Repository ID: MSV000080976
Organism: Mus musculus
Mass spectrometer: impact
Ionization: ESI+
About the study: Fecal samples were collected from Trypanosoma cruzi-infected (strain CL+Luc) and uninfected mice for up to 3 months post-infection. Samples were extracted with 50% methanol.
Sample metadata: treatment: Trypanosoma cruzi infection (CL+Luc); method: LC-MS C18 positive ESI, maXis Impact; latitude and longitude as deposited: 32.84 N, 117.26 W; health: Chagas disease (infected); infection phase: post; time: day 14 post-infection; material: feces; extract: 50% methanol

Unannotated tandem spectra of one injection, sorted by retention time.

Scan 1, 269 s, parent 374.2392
| m/z | rel. int. |
|---|---|
| 95.093 | 100 |
| 109.108 | 56 |
| 279.236 | 48 |
| 261.225 | 45 |
| 135.122 | 42 |
| 81.077 | 41 |
| 295.213 | 38 |
| 121.107 | 38 |
| 123.124 | 32 |
| 147.123 | 32 |
| 313.224 | 31 |
| 372.349 | 30 |
| 107.092 | 30 |
| 133.106 | 29 |
| 145.108 | 28 |
| 93.077 | 27 |
| 119.091 | 25 |
| 161.138 | 21 |
| 105.077 | 21 |
| 131.091 | 19 |
| 374.244 | 19 |
| 67.061 | 19 |
| 137.138 | 17 |
| 149.137 | 17 |
| 91.062 | 16 |
| 135.087 | 15 |
| 159.122 | 15 |
| 153.079 | 14 |

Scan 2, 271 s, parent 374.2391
| m/z | rel. int. |
|---|---|
| 95.092 | 100 |
| 109.108 | 57 |
| 81.077 | 53 |
| 135.121 | 34 |
| 133.108 | 33 |
| 372.355 | 33 |
| 121.107 | 30 |
| 93.076 | 30 |
| 313.222 | 28 |
| 261.225 | 27 |
| 147.124 | 25 |
| 279.235 | 25 |
| 91.061 | 25 |
| 123.124 | 25 |
| 161.138 | 24 |
| 145.107 | 24 |
| 107.092 | 23 |
| 131.092 | 21 |
| 295.209 | 21 |
| 67.063 | 20 |
| 187.155 | 19 |
| 149.138 | 18 |
| 119.092 | 17 |
| 151.119 | 15 |
| 163.116 | 15 |
| 374.238 | 14 |
| 159.122 | 14 |
| 157.112 | 13 |

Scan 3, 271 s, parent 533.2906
| m/z | rel. int. |
|---|---|
| 533.292 | 100 |
| 408.276 | 52 |
| 126.028 | 30 |
| 247.174 | 19 |
| 409.279 | 19 |
| 144.108 | 15 |
| 407.295 | 12 |
| 85.036 | 10 |
| 531.328 | 10 |
| 531.282 | 7 |
| 229.164 | 7 |
| 372.189 | 7 |
| 145.107 | 6 |
| 148.009 | 6 |
| 201.168 | 5 |
| 349.203 | 5 |
| 162.116 | 5 |
| 219.180 | 5 |
| 131.090 | 4 |
| 137.101 | 4 |
| 133.106 | 4 |
| 248.178 | 4 |
| 105.075 | 4 |
| 173.138 | 4 |
| 408.117 | 4 |
| 119.092 | 3 |
| 135.123 | 3 |
| 142.943 | 3 |

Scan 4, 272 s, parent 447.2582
| m/z | rel. int. |
|---|---|
| 375.239 | 100 |
| 447.259 | 90 |
| 376.241 | 25 |
| 110.077 | 6 |
| 253.199 | 6 |
| 124.082 | 5 |
| 445.260 | 5 |
| 156.084 | 4 |
| 140.114 | 4 |
| 351.189 | 4 |
| 271.210 | 3 |
| 137.067 | 3 |
| 121.107 | 3 |
| 134.032 | 3 |
| 395.296 | 3 |
| 377.242 | 2 |
| 131.091 | 2 |
| 173.139 | 2 |
| 369.197 | 2 |
| 145.105 | 2 |
| 223.138 | 2 |

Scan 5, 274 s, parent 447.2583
| m/z | rel. int. |
|---|---|
| 375.238 | 100 |
| 447.259 | 86 |
| 376.241 | 21 |
| 124.081 | 5 |
| 351.188 | 5 |
| 140.114 | 5 |
| 156.082 | 4 |
| 445.259 | 3 |
| 110.078 | 3 |
| 145.107 | 3 |
| 369.197 | 3 |
| 271.209 | 3 |
| 253.197 | 3 |
| 317.195 | 3 |
| 377.244 | 3 |
| 215.184 | 2 |
| 120.088 | 2 |

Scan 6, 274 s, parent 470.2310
| m/z | rel. int. |
|---|---|
| 345.148 | 100 |
| 346.151 | 21 |
| 468.306 | 14 |
| 156.082 | 9 |
| 287.146 | 8 |
| 347.158 | 8 |
| 467.292 | 8 |
| 351.188 | 8 |
| 422.304 | 6 |
| 369.194 | 6 |
| 110.079 | 5 |
| 349.175 | 5 |
| 226.168 | 5 |
| 86.104 | 5 |
| 247.087 | 5 |
| 367.181 | 5 |
| 468.269 | 5 |
| 225.161 | 4 |
| 180.107 | 4 |
| 303.055 | 4 |
| 181.138 | 4 |
| 145.106 | 4 |
| 109.107 | 4 |
| 177.058 | 4 |
| 333.179 | 4 |
| 329.152 | 3 |
| 348.164 | 3 |
| 147.051 | 3 |

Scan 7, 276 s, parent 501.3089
| m/z | rel. int. |
|---|---|
| 245.169 | 100 |
| 217.174 | 54 |
| 273.164 | 49 |
| 98.103 | 31 |
| 134.103 | 21 |
| 116.077 | 21 |
| 246.173 | 19 |
| 337.258 | 19 |
| 462.269 | 18 |
| 126.028 | 18 |
| 132.087 | 17 |
| 229.160 | 14 |
| 218.177 | 13 |
| 463.273 | 11 |
| 227.147 | 11 |
| 208.068 | 11 |
| 274.166 | 9 |
| 498.316 | 9 |
| 199.154 | 9 |
| 86.104 | 9 |
| 133.105 | 8 |
| 319.245 | 7 |
| 499.328 | 7 |
| 317.069 | 7 |
| 156.083 | 6 |
| 227.183 | 6 |
| 120.087 | 6 |
| 107.092 | 6 |

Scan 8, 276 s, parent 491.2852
| m/z | rel. int. |
|---|---|
| 491.285 | 100 |
| 419.265 | 80 |
| 420.267 | 18 |
| 351.189 | 10 |
| 369.198 | 8 |
| 233.168 | 8 |
| 489.320 | 7 |
| 120.087 | 5 |
| 209.138 | 3 |
| 261.163 | 3 |
| 387.207 | 3 |
| 333.178 | 3 |
| 126.028 | 3 |
| 149.102 | 3 |
| 333.222 | 3 |
| 229.161 | 3 |
| 421.271 | 3 |
| 472.348 | 2 |
| 367.134 | 2 |
| 420.220 | 2 |
| 476.248 | 2 |
| 488.307 | 2 |
| 86.103 | 2 |
| 145.109 | 2 |
| 189.131 | 2 |
| 370.203 | 2 |
| 247.090 | 2 |
| 367.186 | 2 |

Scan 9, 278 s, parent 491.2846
| m/z | rel. int. |
|---|---|
| 491.285 | 100 |
| 419.264 | 69 |
| 420.269 | 16 |
| 367.134 | 7 |
| 369.198 | 6 |
| 489.315 | 6 |
| 351.190 | 6 |
| 233.169 | 4 |
| 368.140 | 4 |
| 120.087 | 3 |
| 465.249 | 3 |
| 421.267 | 3 |
| 86.103 | 3 |
| 333.176 | 2 |
| 349.173 | 2 |
| 387.200 | 2 |
| 149.103 | 2 |
| 489.273 | 2 |
| 261.161 | 2 |
| 469.209 | 2 |
| 367.187 | 2 |
| 405.198 | 2 |
| 209.139 | 2 |
| 370.205 | 1 |
| 130.089 | 1 |
| 180.105 | 1 |

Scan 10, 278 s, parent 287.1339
| m/z | rel. int. |
|---|---|
| 199.994 | 100 |
| 181.984 | 82 |
| 85.036 | 65 |
| 162.117 | 55 |
| 163.975 | 51 |
| 218.005 | 32 |
| 144.108 | 18 |
| 133.106 | 13 |
| 254.004 | 12 |
| 103.049 | 9 |
| 105.077 | 9 |
| 235.989 | 9 |
| 147.124 | 8 |
| 201.001 | 8 |
| 102.095 | 8 |
| 203.107 | 7 |
| 107.093 | 7 |
| 135.123 | 6 |
| 145.109 | 6 |
| 163.126 | 6 |
| 110.077 | 6 |
| 259.125 | 6 |
| 241.000 | 6 |
| 81.078 | 6 |
| 93.076 | 6 |
| 219.085 | 6 |
| 95.091 | 5 |
| 130.073 | 5 |

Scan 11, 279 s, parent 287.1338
| m/z | rel. int. |
|---|---|
| 199.995 | 100 |
| 181.984 | 86 |
| 85.036 | 69 |
| 162.117 | 45 |
| 163.973 | 27 |
| 218.005 | 22 |
| 203.107 | 21 |
| 144.107 | 21 |
| 107.092 | 15 |
| 95.093 | 13 |
| 91.062 | 12 |
| 133.107 | 11 |
| 194.101 | 11 |
| 79.061 | 10 |
| 259.125 | 10 |
| 110.076 | 10 |
| 119.095 | 10 |
| 139.012 | 9 |
| 149.138 | 8 |
| 147.122 | 8 |
| 175.079 | 8 |
| 211.076 | 8 |
| 145.105 | 8 |
| 148.051 | 8 |
| 121.108 | 7 |
| 201.091 | 7 |
| 253.205 | 7 |
| 212.110 | 7 |

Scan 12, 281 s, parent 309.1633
| m/z | rel. int. |
|---|---|
| 144.087 | 100 |
| 107.056 | 12 |
| 145.090 | 10 |
| 156.081 | 10 |
| 131.092 | 7 |
| 199.995 | 6 |
| 105.077 | 5 |
| 156.018 | 5 |
| 143.085 | 4 |
| 93.078 | 4 |
| 137.064 | 4 |
| 108.051 | 4 |
| 135.123 | 4 |
| 133.109 | 3 |
| 162.122 | 3 |
| 147.052 | 3 |
| 95.097 | 3 |
| 154.067 | 3 |
| 229.091 | 3 |
| 307.157 | 3 |
| 85.037 | 3 |
| 309.168 | 3 |
| 117.077 | 3 |

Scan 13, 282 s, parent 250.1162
| m/z | rel. int. |
|---|---|
| 182.054 | 100 |
| 134.052 | 37 |
| 165.028 | 18 |
| 194.054 | 6 |
| 152.062 | 6 |
| 167.030 | 4 |
| 183.056 | 4 |
| 184.049 | 3 |
| 250.120 | 3 |
| 109.057 | 3 |
| 107.042 | 2 |
| 150.003 | 2 |

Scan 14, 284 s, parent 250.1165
| m/z | rel. int. |
|---|---|
| 182.054 | 100 |
| 134.052 | 26 |
| 165.029 | 15 |
| 184.050 | 7 |
| 194.055 | 7 |
| 109.058 | 5 |
| 250.120 | 4 |
| 167.029 | 4 |
| 135.052 | 3 |
| 160.050 | 3 |
| 93.078 | 3 |
| 105.079 | 3 |
| 143.095 | 3 |

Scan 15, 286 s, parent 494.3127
| m/z | rel. int. |
|---|---|
| 312.199 | 100 |
| 330.208 | 64 |
| 367.133 | 59 |
| 397.273 | 56 |
| 287.166 | 37 |
| 368.141 | 36 |
| 313.194 | 35 |
| 331.085 | 31 |
| 258.189 | 23 |
| 245.157 | 20 |
| 491.285 | 19 |
| 398.282 | 18 |
| 136.080 | 18 |
| 376.215 | 18 |
| 462.266 | 17 |
| 161.066 | 16 |
| 337.253 | 15 |
| 412.287 | 15 |
| 133.107 | 15 |
| 304.199 | 15 |
| 419.261 | 14 |
| 331.212 | 14 |
| 134.065 | 13 |
| 395.265 | 13 |
| 147.123 | 13 |
| 349.173 | 13 |
| 277.222 | 13 |
| 135.124 | 12 |

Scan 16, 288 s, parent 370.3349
| m/z | rel. int. |
|---|---|
| 370.335 | 100 |
| 355.266 | 38 |
| 213.169 | 14 |
| 200.207 | 10 |
| 159.122 | 10 |
| 145.107 | 9 |
| 147.123 | 8 |
| 133.108 | 7 |
| 107.092 | 7 |
| 199.153 | 7 |
| 173.139 | 7 |
| 161.138 | 6 |
| 119.091 | 6 |
| 216.200 | 6 |
| 247.171 | 6 |
| 131.092 | 5 |
| 211.154 | 5 |
| 227.185 | 5 |
| 171.122 | 4 |
| 105.077 | 4 |
| 157.106 | 4 |
| 356.272 | 4 |
| 135.123 | 4 |
| 261.187 | 4 |
| 254.208 | 4 |
| 245.159 | 4 |
| 255.215 | 4 |
| 121.106 | 4 |

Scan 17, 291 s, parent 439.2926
| m/z | rel. int. |
|---|---|
| 137.066 | 100 |
| 131.077 | 67 |
| 123.050 | 65 |
| 277.183 | 59 |
| 85.035 | 32 |
| 351.087 | 28 |
| 249.190 | 24 |
| 308.071 | 19 |
| 151.081 | 18 |
| 103.082 | 14 |
| 177.059 | 14 |
| 379.214 | 14 |
| 382.319 | 13 |
| 147.123 | 13 |
| 422.163 | 11 |
| 278.186 | 10 |
| 145.109 | 10 |
| 353.251 | 10 |
| 163.080 | 9 |
| 231.120 | 9 |
| 138.069 | 9 |
| 253.198 | 8 |
| 133.107 | 8 |
| 135.123 | 7 |
| 144.106 | 7 |
| 144.051 | 7 |
| 437.268 | 7 |
| 157.108 | 7 |

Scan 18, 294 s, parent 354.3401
| m/z | rel. int. |
|---|---|
| 354.340 | 100 |
| 200.206 | 30 |
| 202.221 | 4 |
| 201.209 | 3 |
| 95.092 | 2 |
| 198.190 | 2 |
| 184.213 | 2 |
| 159.123 | 1 |
| 119.093 | 1 |
| 97.109 | 1 |
| 109.107 | 1 |
| 143.089 | 1 |
| 157.105 | 1 |
| 81.077 | 1 |
| 145.106 | 1 |
| 131.092 | 1 |
| 83.093 | 1 |
| 213.169 | 1 |
| 133.106 | 1 |
| 137.138 | 1 |
| 197.134 | 1 |
| 147.120 | 1 |

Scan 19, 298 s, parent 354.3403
| m/z | rel. int. |
|---|---|
| 354.339 | 100 |
| 200.205 | 25 |
| 159.123 | 5 |
| 145.107 | 4 |
| 107.092 | 3 |
| 81.077 | 3 |
| 173.137 | 3 |
| 119.091 | 3 |
| 133.108 | 3 |
| 157.106 | 3 |
| 199.154 | 3 |
| 121.107 | 3 |
| 202.222 | 3 |
| 147.123 | 2 |
| 95.092 | 2 |
| 161.140 | 2 |
| 213.171 | 2 |
| 201.208 | 2 |
| 135.123 | 2 |
| 105.074 | 2 |
| 83.093 | 2 |
| 151.046 | 2 |
| 131.090 | 2 |
| 175.154 | 2 |
| 150.066 | 1 |
| 149.138 | 1 |
| 109.107 | 1 |
| 185.137 | 1 |

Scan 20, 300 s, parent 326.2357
| m/z | rel. int. |
|---|---|
| 324.235 | 100 |
| 86.103 | 27 |
| 133.107 | 21 |
| 132.107 | 18 |
| 159.122 | 12 |
| 149.137 | 11 |
| 135.124 | 11 |
| 107.092 | 10 |
| 93.077 | 9 |
| 131.092 | 9 |
| 91.061 | 8 |
| 177.132 | 8 |
| 151.119 | 7 |
| 135.087 | 6 |
| 119.093 | 5 |
| 105.077 | 5 |
| 153.133 | 5 |
| 117.076 | 5 |
| 225.135 | 4 |
| 109.072 | 4 |
| 79.061 | 4 |
| 309.177 | 4 |
| 121.108 | 4 |
| 208.174 | 3 |
| 81.078 | 3 |
| 309.210 | 3 |
| 123.086 | 3 |
| 107.055 | 3 |

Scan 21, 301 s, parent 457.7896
| m/z | rel. int. |
|---|---|
| 389.253 | 100 |
| 355.267 | 30 |
| 447.243 | 25 |
| 159.123 | 13 |
| 431.267 | 12 |
| 131.076 | 11 |
| 429.236 | 10 |
| 149.102 | 10 |
| 147.123 | 9 |
| 356.270 | 9 |
| 133.107 | 8 |
| 161.138 | 8 |
| 189.134 | 7 |
| 411.225 | 7 |
| 135.125 | 7 |
| 177.132 | 6 |
| 187.153 | 6 |
| 149.138 | 6 |
| 456.249 | 6 |
| 111.062 | 6 |
| 448.248 | 6 |
| 445.206 | 6 |
| 413.264 | 5 |
| 173.138 | 5 |
| 390.254 | 5 |
| 107.091 | 5 |
| 455.233 | 5 |
| 427.206 | 5 |

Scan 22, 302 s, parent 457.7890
| m/z | rel. int. |
|---|---|
| 389.255 | 100 |
| 149.102 | 22 |
| 447.246 | 21 |
| 355.264 | 20 |
| 131.079 | 18 |
| 351.184 | 14 |
| 159.120 | 14 |
| 356.271 | 12 |
| 429.233 | 11 |
| 431.271 | 10 |
| 390.257 | 9 |
| 133.106 | 9 |
| 427.195 | 9 |
| 189.131 | 8 |
| 147.123 | 8 |
| 387.238 | 8 |
| 137.103 | 7 |
| 173.139 | 7 |
| 455.310 | 7 |
| 455.245 | 7 |
| 105.075 | 7 |
| 449.278 | 7 |
| 135.122 | 7 |
| 229.077 | 7 |
| 409.180 | 7 |
| 157.105 | 7 |
| 107.092 | 7 |
| 151.080 | 6 |

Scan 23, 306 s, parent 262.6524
| m/z | rel. int. |
|---|---|
| 223.121 | 100 |
| 232.128 | 61 |
| 214.117 | 48 |
| 173.096 | 26 |
| 217.079 | 26 |
| 145.107 | 26 |
| 191.107 | 24 |
| 205.111 | 23 |
| 147.122 | 20 |
| 241.130 | 20 |
| 182.101 | 19 |
| 105.076 | 18 |
| 131.092 | 17 |
| 199.070 | 16 |
| 175.032 | 15 |
| 169.077 | 15 |
| 193.043 | 15 |
| 121.108 | 15 |
| 195.093 | 12 |
| 196.108 | 12 |
| 253.198 | 12 |
| 119.090 | 12 |
| 203.062 | 11 |
| 207.058 | 11 |
| 159.122 | 11 |
| 200.111 | 11 |
| 95.092 | 11 |
| 183.123 | 11 |

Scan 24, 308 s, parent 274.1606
| m/z | rel. int. |
|---|---|
| 224.130 | 100 |
| 215.125 | 88 |
| 95.092 | 31 |
| 233.134 | 29 |
| 206.121 | 29 |
| 196.100 | 27 |
| 200.119 | 24 |
| 159.123 | 22 |
| 105.075 | 19 |
| 197.114 | 19 |
| 157.107 | 17 |
| 145.109 | 16 |
| 135.124 | 16 |
| 187.112 | 16 |
| 133.105 | 15 |
| 131.092 | 14 |
| 173.138 | 14 |
| 81.077 | 14 |
| 147.123 | 13 |
| 107.093 | 12 |
| 193.043 | 12 |
| 98.982 | 12 |
| 190.098 | 12 |
| 164.086 | 11 |
| 213.169 | 11 |
| 143.061 | 11 |
| 121.106 | 11 |
| 161.138 | 11 |

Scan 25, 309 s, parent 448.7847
| m/z | rel. int. |
|---|---|
| 447.244 | 100 |
| 429.233 | 29 |
| 355.266 | 18 |
| 159.122 | 11 |
| 446.280 | 10 |
| 430.238 | 8 |
| 411.223 | 6 |
| 373.278 | 6 |
| 356.270 | 6 |
| 446.783 | 5 |
| 161.138 | 5 |
| 133.107 | 4 |
| 437.277 | 4 |
| 147.122 | 4 |
| 337.256 | 4 |
| 145.107 | 4 |
| 445.226 | 4 |
| 135.122 | 3 |
| 95.093 | 3 |
| 195.142 | 3 |
| 177.131 | 3 |
| 173.137 | 3 |
| 119.092 | 3 |
| 121.107 | 3 |
| 410.262 | 2 |
| 437.777 | 2 |
| 131.091 | 2 |
| 149.138 | 2 |

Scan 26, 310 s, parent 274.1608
| m/z | rel. int. |
|---|---|
| 215.125 | 100 |
| 224.129 | 97 |
| 206.119 | 44 |
| 159.122 | 31 |
| 95.092 | 28 |
| 233.136 | 28 |
| 133.107 | 22 |
| 107.092 | 21 |
| 196.102 | 20 |
| 145.106 | 19 |
| 105.075 | 19 |
| 203.105 | 18 |
| 119.091 | 18 |
| 147.123 | 18 |
| 109.108 | 17 |
| 251.096 | 17 |
| 197.112 | 16 |
| 269.109 | 16 |
| 157.107 | 16 |
| 81.078 | 15 |
| 200.116 | 15 |
| 187.108 | 15 |
| 218.131 | 14 |
| 190.101 | 14 |
| 131.091 | 13 |
| 93.075 | 13 |
| 271.125 | 13 |
| 178.106 | 13 |

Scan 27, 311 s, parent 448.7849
| m/z | rel. int. |
|---|---|
| 447.244 | 100 |
| 429.234 | 30 |
| 355.266 | 24 |
| 430.237 | 11 |
| 446.279 | 10 |
| 159.122 | 9 |
| 124.082 | 7 |
| 147.123 | 7 |
| 356.270 | 6 |
| 145.106 | 6 |
| 161.137 | 6 |
| 411.223 | 6 |
| 95.092 | 6 |
| 446.786 | 5 |
| 337.255 | 5 |
| 373.277 | 5 |
| 133.108 | 4 |
| 140.113 | 4 |
| 437.278 | 4 |
| 195.144 | 4 |
| 105.076 | 4 |
| 419.265 | 3 |
| 410.259 | 3 |
| 445.229 | 3 |
| 135.122 | 3 |
| 107.091 | 3 |
| 177.134 | 3 |
| 109.108 | 3 |

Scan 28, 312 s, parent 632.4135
| m/z | rel. int. |
|---|---|
| 632.414 | 100 |
| 447.245 | 44 |
| 355.267 | 43 |
| 465.254 | 17 |
| 429.234 | 13 |
| 448.247 | 13 |
| 373.277 | 12 |
| 356.270 | 11 |
| 337.255 | 7 |
| 159.122 | 7 |
| 446.280 | 6 |
| 466.258 | 5 |
| 483.264 | 5 |
| 195.144 | 4 |
| 437.279 | 4 |
| 430.240 | 4 |
| 161.138 | 4 |
| 410.261 | 4 |
| 623.409 | 4 |
| 536.235 | 4 |
| 446.783 | 4 |
| 623.913 | 3 |
| 614.907 | 3 |
| 374.279 | 3 |
| 207.142 | 3 |
| 437.780 | 3 |
| 445.228 | 3 |
| 449.249 | 3 |

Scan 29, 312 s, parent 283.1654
| m/z | rel. int. |
|---|---|
| 224.129 | 100 |
| 215.124 | 75 |
| 233.134 | 38 |
| 206.118 | 33 |
| 159.123 | 19 |
| 196.100 | 16 |
| 197.111 | 13 |
| 181.093 | 13 |
| 133.107 | 12 |
| 147.122 | 12 |
| 119.091 | 12 |
| 200.118 | 11 |
| 269.108 | 11 |
| 190.098 | 11 |
| 145.107 | 11 |
| 95.092 | 10 |
| 105.077 | 9 |
| 187.110 | 9 |
| 107.092 | 9 |
| 121.107 | 9 |
| 161.138 | 8 |
| 271.127 | 8 |
| 203.106 | 7 |
| 209.124 | 7 |
| 183.091 | 7 |
| 178.104 | 7 |
| 93.077 | 7 |
| 251.100 | 7 |

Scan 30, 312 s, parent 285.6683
| m/z | rel. int. |
|---|---|
| 224.129 | 100 |
| 215.124 | 73 |
| 206.119 | 36 |
| 233.134 | 30 |
| 159.122 | 19 |
| 200.119 | 14 |
| 196.100 | 14 |
| 95.093 | 12 |
| 197.113 | 11 |
| 161.138 | 10 |
| 105.076 | 10 |
| 187.110 | 10 |
| 145.107 | 10 |
| 269.110 | 9 |
| 147.123 | 9 |
| 133.106 | 8 |
| 107.092 | 8 |
| 271.126 | 8 |
| 190.099 | 8 |
| 119.092 | 7 |
| 131.091 | 7 |
| 93.077 | 7 |
| 191.109 | 7 |
| 203.106 | 7 |
| 178.103 | 6 |
| 98.982 | 6 |
| 81.077 | 6 |
| 283.127 | 6 |

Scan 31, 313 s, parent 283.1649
| m/z | rel. int. |
|---|---|
| 224.129 | 100 |
| 215.124 | 78 |
| 206.119 | 36 |
| 233.134 | 27 |
| 159.122 | 22 |
| 196.100 | 19 |
| 105.076 | 17 |
| 95.092 | 16 |
| 197.113 | 14 |
| 271.126 | 13 |
| 200.119 | 13 |
| 147.122 | 12 |
| 187.092 | 11 |
| 131.091 | 11 |
| 187.110 | 11 |
| 181.095 | 10 |
| 119.092 | 10 |
| 81.078 | 10 |
| 190.098 | 10 |
| 170.083 | 10 |
| 251.099 | 10 |
| 121.107 | 10 |
| 145.107 | 10 |
| 93.076 | 9 |
| 269.109 | 9 |
| 109.107 | 9 |
| 157.107 | 9 |
| 161.137 | 9 |

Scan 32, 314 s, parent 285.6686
| m/z | rel. int. |
|---|---|
| 224.129 | 100 |
| 215.124 | 77 |
| 206.118 | 40 |
| 233.134 | 32 |
| 196.099 | 15 |
| 159.123 | 14 |
| 95.092 | 12 |
| 200.119 | 12 |
| 197.114 | 12 |
| 203.106 | 10 |
| 119.091 | 10 |
| 145.107 | 10 |
| 133.107 | 10 |
| 269.112 | 9 |
| 271.125 | 9 |
| 190.098 | 9 |
| 161.138 | 9 |
| 107.092 | 9 |
| 251.101 | 8 |
| 105.077 | 8 |
| 147.123 | 8 |
| 178.105 | 8 |
| 81.077 | 7 |
| 187.112 | 7 |
| 205.110 | 7 |
| 131.092 | 7 |
| 93.076 | 7 |
| 157.107 | 6 |

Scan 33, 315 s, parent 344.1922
| m/z | rel. int. |
|---|---|
| 239.151 | 100 |
| 222.190 | 40 |
| 240.154 | 13 |
| 139.026 | 12 |
| 344.189 | 11 |
| 240.200 | 9 |
| 155.150 | 9 |
| 223.173 | 9 |
| 241.145 | 7 |
| 187.041 | 7 |
| 91.061 | 6 |
| 284.170 | 6 |
| 93.079 | 5 |
| 154.164 | 5 |
| 137.138 | 5 |
| 163.150 | 5 |
| 119.092 | 4 |
| 111.031 | 4 |
| 212.148 | 4 |
| 101.049 | 4 |
| 95.092 | 4 |
| 81.079 | 3 |
| 280.178 | 3 |
| 105.076 | 3 |
| 169.107 | 3 |
| 109.107 | 3 |
| 258.159 | 3 |
| 149.103 | 3 |

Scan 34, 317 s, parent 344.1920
| m/z | rel. int. |
|---|---|
| 239.152 | 100 |
| 222.189 | 36 |
| 344.190 | 18 |
| 240.155 | 16 |
| 240.201 | 12 |
| 187.041 | 12 |
| 223.174 | 11 |
| 139.027 | 11 |
| 155.149 | 9 |
| 258.159 | 9 |
| 121.104 | 7 |
| 237.133 | 6 |
| 79.060 | 6 |
| 284.168 | 6 |
| 241.149 | 6 |
| 280.170 | 5 |
| 135.087 | 5 |
| 93.077 | 5 |
| 107.094 | 5 |
| 109.071 | 5 |
| 95.093 | 5 |
| 154.166 | 5 |
| 171.004 | 4 |
| 301.155 | 4 |
| 298.201 | 4 |

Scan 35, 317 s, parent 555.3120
| m/z | rel. int. |
|---|---|
| 555.311 | 100 |
| 130.056 | 20 |
| 189.169 | 17 |
| 333.211 | 13 |
| 144.107 | 12 |
| 85.035 | 9 |
| 119.091 | 8 |
| 133.107 | 7 |
| 105.075 | 7 |
| 553.296 | 6 |
| 130.092 | 6 |
| 122.033 | 5 |
| 164.044 | 5 |
| 243.152 | 5 |
| 426.272 | 5 |
| 91.061 | 4 |
| 160.048 | 3 |
| 457.328 | 3 |
| 334.214 | 3 |
| 162.028 | 3 |
| 394.299 | 3 |
| 161.137 | 3 |
| 190.171 | 2 |
| 183.069 | 2 |
| 84.050 | 2 |
| 147.122 | 2 |
| 131.061 | 2 |
| 392.285 | 2 |

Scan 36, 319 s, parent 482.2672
| m/z | rel. int. |
|---|---|
| 335.193 | 100 |
| 353.202 | 77 |
| 176.112 | 58 |
| 289.195 | 39 |
| 317.183 | 25 |
| 188.148 | 23 |
| 158.102 | 21 |
| 336.196 | 15 |
| 354.207 | 12 |
| 290.200 | 12 |
| 169.139 | 10 |
| 245.166 | 8 |
| 177.116 | 7 |
| 86.103 | 7 |
| 160.081 | 6 |
| 279.172 | 6 |
| 189.152 | 6 |
| 162.119 | 6 |
| 132.086 | 5 |
| 241.158 | 5 |
| 126.028 | 4 |
| 126.132 | 4 |
| 120.087 | 4 |
| 318.185 | 4 |
| 269.192 | 4 |
| 355.209 | 3 |
| 161.141 | 3 |
| 160.119 | 3 |

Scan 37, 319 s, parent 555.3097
| m/z | rel. int. |
|---|---|
| 555.311 | 100 |
| 130.055 | 19 |
| 333.209 | 19 |
| 85.035 | 17 |
| 189.169 | 14 |
| 144.107 | 9 |
| 119.092 | 8 |
| 133.105 | 7 |
| 553.301 | 7 |
| 105.076 | 6 |
| 334.214 | 6 |
| 122.032 | 6 |
| 91.060 | 5 |
| 457.329 | 5 |
| 164.043 | 5 |
| 183.070 | 4 |
| 277.094 | 4 |
| 455.311 | 4 |
| 121.110 | 4 |
| 130.092 | 4 |
| 426.270 | 4 |
| 147.123 | 3 |
| 135.122 | 3 |
| 203.183 | 3 |
| 454.303 | 3 |
| 160.047 | 3 |
| 190.173 | 3 |
| 163.154 | 3 |

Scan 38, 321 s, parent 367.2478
| m/z | rel. int. |
|---|---|
| 367.248 | 100 |
| 105.077 | 22 |
| 365.270 | 18 |
| 365.233 | 17 |
| 119.092 | 16 |
| 350.303 | 16 |
| 332.296 | 15 |
| 149.137 | 12 |
| 81.075 | 11 |
| 161.138 | 10 |
| 353.246 | 10 |
| 135.085 | 9 |
| 131.090 | 8 |
| 133.109 | 7 |
| 107.092 | 7 |
| 149.100 | 7 |
| 187.150 | 7 |
| 237.168 | 6 |
| 169.106 | 6 |
| 173.138 | 6 |
| 159.124 | 6 |
| 157.109 | 5 |

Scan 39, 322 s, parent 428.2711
| m/z | rel. int. |
|---|---|
| 355.266 | 100 |
| 356.269 | 27 |
| 373.277 | 20 |
| 411.224 | 12 |
| 247.173 | 9 |
| 147.122 | 9 |
| 213.167 | 8 |
| 245.158 | 8 |
| 161.137 | 8 |
| 159.122 | 7 |
| 261.189 | 6 |
| 145.107 | 6 |
| 337.256 | 6 |
| 374.280 | 5 |
| 199.153 | 5 |
| 133.107 | 5 |
| 227.184 | 5 |
| 119.092 | 4 |
| 412.226 | 4 |
| 357.272 | 4 |
| 259.174 | 4 |
| 107.091 | 4 |
| 207.143 | 3 |
| 135.123 | 3 |
| 211.153 | 3 |
| 121.107 | 3 |
| 185.137 | 3 |
| 173.137 | 3 |

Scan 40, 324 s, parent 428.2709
| m/z | rel. int. |
|---|---|
| 355.266 | 100 |
| 356.270 | 27 |
| 411.222 | 12 |
| 373.276 | 11 |
| 213.168 | 7 |
| 245.158 | 7 |
| 159.122 | 6 |
| 147.123 | 6 |
| 247.173 | 5 |
| 199.153 | 5 |
| 337.256 | 5 |
| 145.106 | 5 |
| 161.138 | 5 |
| 227.184 | 4 |
| 261.189 | 4 |
| 254.208 | 4 |
| 259.173 | 4 |
| 357.273 | 3 |
| 119.092 | 3 |
| 393.213 | 3 |
| 133.107 | 3 |
| 412.225 | 3 |
| 273.189 | 3 |
| 319.245 | 3 |
| 107.092 | 3 |
| 227.148 | 3 |
| 374.281 | 2 |
| 255.213 | 2 |

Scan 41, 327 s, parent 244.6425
| m/z | rel. int. |
|---|---|
| 224.130 | 100 |
| 170.084 | 60 |
| 105.076 | 48 |
| 107.092 | 40 |
| 215.125 | 37 |
| 169.075 | 35 |
| 97.974 | 34 |
| 197.113 | 32 |
| 196.099 | 29 |
| 206.119 | 29 |
| 203.063 | 29 |
| 183.090 | 27 |
| 203.106 | 24 |
| 233.133 | 24 |
| 131.092 | 24 |
| 91.062 | 23 |
| 145.107 | 23 |
| 175.033 | 22 |
| 79.061 | 21 |
| 119.091 | 21 |
| 147.123 | 20 |
| 93.076 | 20 |
| 159.123 | 19 |
| 193.042 | 19 |
| 177.092 | 18 |
| 115.984 | 18 |
| 133.107 | 18 |
| 172.129 | 16 |

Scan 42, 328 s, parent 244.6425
| m/z | rel. int. |
|---|---|
| 224.130 | 100 |
| 107.092 | 37 |
| 105.077 | 36 |
| 170.083 | 32 |
| 97.975 | 32 |
| 206.119 | 32 |
| 215.125 | 27 |
| 233.135 | 26 |
| 203.064 | 25 |
| 131.091 | 24 |
| 159.122 | 24 |
| 115.984 | 23 |
| 197.110 | 22 |
| 169.077 | 20 |
| 81.077 | 20 |
| 147.123 | 19 |
| 203.106 | 18 |
| 146.115 | 18 |
| 93.076 | 18 |
| 177.090 | 18 |
| 91.062 | 17 |
| 119.092 | 17 |
| 175.034 | 16 |
| 190.098 | 16 |
| 133.106 | 16 |
| 129.074 | 16 |
| 196.100 | 16 |
| 145.107 | 16 |

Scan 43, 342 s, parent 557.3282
| m/z | rel. int. |
|---|---|
| 557.327 | 100 |
| 555.311 | 51 |
| 335.224 | 32 |
| 85.035 | 24 |
| 457.329 | 18 |
| 144.107 | 16 |
| 130.093 | 14 |
| 274.117 | 11 |
| 131.077 | 10 |
| 333.212 | 8 |
| 227.106 | 8 |
| 191.185 | 8 |
| 380.288 | 7 |
| 428.281 | 7 |
| 355.264 | 7 |
| 336.232 | 6 |
| 431.254 | 6 |
| 107.093 | 6 |
| 189.169 | 6 |
| 164.041 | 6 |
| 449.260 | 6 |
| 121.109 | 5 |
| 122.032 | 5 |
| 467.276 | 5 |
| 130.055 | 5 |
| 135.120 | 5 |
| 183.072 | 5 |
| 277.091 | 5 |

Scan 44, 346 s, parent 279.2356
| m/z | rel. int. |
|---|---|
| 95.093 | 100 |
| 225.138 | 79 |
| 81.077 | 73 |
| 107.092 | 66 |
| 147.121 | 48 |
| 109.107 | 45 |
| 93.077 | 42 |
| 119.091 | 42 |
| 79.062 | 40 |
| 91.061 | 39 |
| 105.076 | 39 |
| 121.106 | 37 |
| 224.129 | 35 |
| 133.107 | 31 |
| 271.122 | 30 |
| 149.138 | 30 |
| 217.079 | 30 |
| 170.082 | 29 |
| 143.060 | 29 |
| 197.105 | 26 |
| 235.002 | 26 |
| 135.123 | 25 |
| 253.114 | 25 |
| 131.091 | 23 |
| 171.091 | 23 |
| 161.139 | 23 |
| 257.112 | 22 |
| 123.046 | 22 |

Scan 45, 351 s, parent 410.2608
| m/z | rel. int. |
|---|---|
| 309.261 | 100 |
| 355.266 | 79 |
| 145.106 | 26 |
| 337.258 | 26 |
| 121.108 | 26 |
| 356.271 | 25 |
| 213.169 | 25 |
| 199.153 | 24 |
| 159.122 | 23 |
| 373.277 | 22 |
| 147.123 | 20 |
| 107.091 | 20 |
| 310.264 | 19 |
| 161.139 | 18 |
| 215.185 | 18 |
| 357.281 | 18 |
| 119.089 | 17 |
| 135.123 | 17 |
| 227.186 | 17 |
| 109.107 | 16 |
| 149.138 | 16 |
| 201.170 | 12 |
| 245.159 | 12 |
| 175.150 | 12 |
| 105.076 | 11 |
| 401.260 | 11 |
| 171.123 | 11 |
| 93.077 | 10 |

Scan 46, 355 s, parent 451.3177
| m/z | rel. int. |
|---|---|
| 367.219 | 100 |
| 335.191 | 54 |
| 353.203 | 49 |
| 385.230 | 41 |
| 413.272 | 39 |
| 267.212 | 35 |
| 204.179 | 30 |
| 317.188 | 18 |
| 290.216 | 17 |
| 349.205 | 17 |
| 451.314 | 15 |
| 368.220 | 13 |
| 353.246 | 13 |
| 149.138 | 12 |
| 205.183 | 11 |
| 449.264 | 11 |
| 145.110 | 10 |
| 333.173 | 10 |
| 447.246 | 9 |
| 240.147 | 9 |
| 414.277 | 8 |
| 276.201 | 8 |
| 319.208 | 8 |
| 123.125 | 6 |
| 397.316 | 6 |
| 347.192 | 6 |
| 149.098 | 6 |
| 337.209 | 6 |

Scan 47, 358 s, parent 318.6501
| m/z | rel. int. |
|---|---|
| 282.033 | 100 |
| 264.022 | 70 |
| 256.054 | 26 |
| 220.034 | 23 |
| 222.014 | 23 |
| 300.043 | 20 |
| 210.047 | 19 |
| 238.043 | 19 |
| 202.024 | 17 |
| 133.107 | 17 |
| 145.106 | 16 |
| 283.037 | 14 |
| 246.008 | 14 |
| 228.056 | 14 |
| 254.035 | 14 |
| 147.121 | 14 |
| 107.092 | 13 |
| 254.205 | 12 |
| 213.167 | 12 |
| 135.122 | 10 |
| 119.089 | 10 |
| 204.000 | 10 |
| 105.078 | 10 |
| 121.109 | 9 |
| 159.121 | 9 |
| 240.024 | 9 |
| 227.185 | 8 |
| 131.091 | 8 |

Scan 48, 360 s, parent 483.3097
| m/z | rel. int. |
|---|---|
| 483.309 | 100 |
| 478.218 | 31 |
| 335.194 | 24 |
| 460.206 | 22 |
| 481.292 | 16 |
| 149.102 | 15 |
| 353.203 | 13 |
| 479.220 | 8 |
| 333.242 | 8 |
| 461.208 | 7 |
| 189.133 | 6 |
| 467.206 | 6 |
| 181.985 | 5 |
| 317.183 | 5 |
| 199.994 | 5 |
| 409.352 | 5 |
| 161.139 | 5 |
| 336.196 | 5 |
| 442.192 | 4 |
| 354.204 | 4 |
| 209.119 | 4 |
| 445.298 | 4 |
| 145.109 | 4 |
| 81.079 | 3 |
| 163.976 | 3 |
| 201.167 | 3 |
| 173.135 | 3 |
| 95.093 | 3 |

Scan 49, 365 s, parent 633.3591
| m/z | rel. int. |
|---|---|
| 633.358 | 100 |
| 85.035 | 12 |
| 144.108 | 11 |
| 130.093 | 9 |
| 536.236 | 9 |
| 411.255 | 7 |
| 563.381 | 6 |
| 374.227 | 5 |
| 274.115 | 5 |
| 122.033 | 5 |
| 145.108 | 5 |
| 456.313 | 4 |
| 131.091 | 4 |
| 402.219 | 4 |
| 164.043 | 4 |
| 105.075 | 3 |
| 564.379 | 3 |
| 227.158 | 3 |
| 472.343 | 3 |
| 243.152 | 3 |
| 130.055 | 3 |
| 159.123 | 3 |
| 537.244 | 3 |
| 504.311 | 3 |
| 119.092 | 3 |
| 133.108 | 3 |
| 157.107 | 3 |
| 261.143 | 3 |

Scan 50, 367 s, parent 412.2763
| m/z | rel. int. |
|---|---|
| 357.283 | 100 |
| 358.285 | 28 |
| 161.138 | 15 |
| 395.230 | 12 |
| 247.174 | 12 |
| 135.122 | 12 |
| 147.123 | 12 |
| 149.138 | 12 |
| 215.185 | 12 |
| 133.107 | 11 |
| 109.108 | 10 |
| 221.160 | 10 |
| 107.092 | 10 |
| 261.189 | 8 |
| 201.168 | 8 |
| 175.152 | 8 |
| 95.092 | 8 |
| 275.207 | 7 |
| 119.091 | 7 |
| 121.105 | 6 |
| 263.205 | 6 |
| 229.202 | 5 |
| 93.076 | 5 |
| 105.076 | 5 |
| 163.153 | 5 |
| 249.190 | 5 |
| 235.173 | 5 |
| 321.260 | 5 |

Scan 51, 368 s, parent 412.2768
| m/z | rel. int. |
|---|---|
| 357.282 | 100 |
| 358.286 | 27 |
| 135.123 | 16 |
| 161.138 | 16 |
| 247.173 | 14 |
| 395.230 | 14 |
| 147.122 | 13 |
| 149.138 | 12 |
| 107.092 | 11 |
| 221.159 | 11 |
| 133.108 | 10 |
| 275.205 | 10 |
| 215.184 | 10 |
| 121.107 | 9 |
| 261.191 | 9 |
| 95.092 | 9 |
| 163.154 | 9 |
| 175.153 | 9 |
| 109.107 | 8 |
| 201.167 | 7 |
| 243.215 | 7 |
| 235.174 | 6 |
| 119.091 | 6 |
| 195.141 | 6 |
| 145.107 | 6 |
| 207.142 | 5 |
| 211.153 | 5 |
| 249.189 | 5 |
